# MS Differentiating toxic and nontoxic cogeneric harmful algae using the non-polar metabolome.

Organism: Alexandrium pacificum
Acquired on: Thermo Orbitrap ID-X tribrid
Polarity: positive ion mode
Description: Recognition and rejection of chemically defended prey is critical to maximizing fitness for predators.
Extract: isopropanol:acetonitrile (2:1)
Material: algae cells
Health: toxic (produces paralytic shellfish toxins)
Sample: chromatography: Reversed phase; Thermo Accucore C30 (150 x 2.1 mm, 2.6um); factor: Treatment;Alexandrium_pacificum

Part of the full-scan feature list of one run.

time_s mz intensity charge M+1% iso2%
408 1847.318 1.1e6 1 138 100
408 913.632 1.0e6 1 73 -
408 844.645 9.7e5 1 67 -
408 780.672 9.7e5 1 55 -
408 1282.897 9.2e5 1 77 -
408 647.459 7.1e5 1 61 -
408 792.606 6.1e5 - - -
408 688.588 5.9e5 1 56 -
408 918.740 4.4e6 1 67 20
408 988.818 2.1e6 1 68 20
408 896.677 2.0e6 1 70 -
408 992.770 1.8e6 1 81 -
408 988.739 1.3e6 1 46 -
408 1192.933 1.2e6 1 107 42
408 1014.834 1.1e6 1 97 -
408 508.545 1.1e6 1 38 -
408 1028.849 9.9e5 1 63 -
408 810.640 9.7e5 1 68 -
408 950.780 9.2e5 1 64 -
408 776.640 6.5e5 1 42 -
409 944.755 3.2e6 1 67 18
409 856.703 2.4e6 1 70 14
409 914.745 1.7e6 1 82 43
409 926.745 1.4e6 - - -
409 173.448 8.8e5 - - -
409 974.781 7.1e5 - - -
409 975.748 1.5e6 1 79 -
409 822.719 1.5e6 1 46 -
409 1149.758 1.3e6 1 72 43
409 1232.964 1.2e6 1 68 52
409 832.702 1.2e6 - - -
409 848.698 9.8e5 - - -
409 849.701 8.9e5 - - -
409 786.640 8.8e5 1 75 -
409 874.714 8.7e5 - - -
409 874.750 6.8e5 - - -
409 1014.812 6.1e5 1 78 -
410 888.572 3.6e6 - - -
410 884.734 3.2e6 1 58 -
410 994.771 2.8e6 1 73 27
410 917.579 1.8e6 1 52 -
410 1170.818 1.7e6 1 90 38
410 1064.849 1.5e6 1 59 -
410 976.797 1.4e6 1 80 -
410 1006.807 1.2e6 1 75 45
410 936.677 1.1e6 - - -
410 738.625 7.5e5 - - -
410 990.812 7.4e5 1 61 -
410 1020.823 7.1e5 1 62 -
410 668.583 7.0e5 1 39 -
410 1044.771 4.4e6 1 72 28
410 1216.066 3.7e6 1 62 27
410 619.527 3.6e6 1 24 -
410 764.640 2.9e6 1 46 70
410 911.674 2.5e6 1 56 -
410 1211.110 1.9e6 1 88 38
410 579.535 1.8e6 1 43 -
410 767.638 1.7e6 - - -
410 1000.796 1.6e6 1 60 -
410 1078.865 1.2e6 1 85 -
410 886.713 1.1e6 1 52 -
410 1007.289 1.1e6 1 73 -
410 848.734 1.0e6 1 62 -
410 624.593 9.3e5 - - -
410 955.700 8.4e5 1 59 -
410 764.574 8.1e5 - - -
410 860.732 7.3e5 1 53 -
410 1009.769 6.2e5 - - -
410 633.452 5.7e5 - - -
411 640.588 2.1e6 1 38 -
411 834.682 1.7e6 1 70 -
411 962.802 1.3e6 - - -
411 1070.787 1.1e6 1 94 21
411 796.645 7.0e5 - - -
411 940.739 6.8e5 1 74 -
411 732.614 6.1e5 - - -
412 912.708 3.3e6 1 80 -
412 889.632 3.0e6 1 61 -
412 624.677 2.7e6 1 41 -
412 638.692 1.8e6 1 35 -
412 954.776 1.4e6 1 68 -
412 904.761 1.2e6 1 69 -
412 806.687 1.0e6 - - -
412 860.698 5.9e5 - - -
412 1070.838 5.5e5 1 63 -
412 872.677 2.7e6 1 64 -
412 956.734 2.4e6 1 70 -
412 908.734 2.4e6 1 68 -
412 846.661 2.1e6 1 46 -
412 870.740 1.9e6 1 68 -
412 832.703 1.6e6 - - -
412 1026.776 1.6e6 1 61 26
412 834.661 1.0e6 - - -
412 572.561 1.0e6 1 37 -
412 1202.808 7.9e5 - - -
412 1308.913 6.7e5 - - -
412 887.674 6.7e5 - - -
412 875.717 6.3e5 - - -
412 1152.850 6.1e5 - - -
412 563.588 6.0e5 - - -
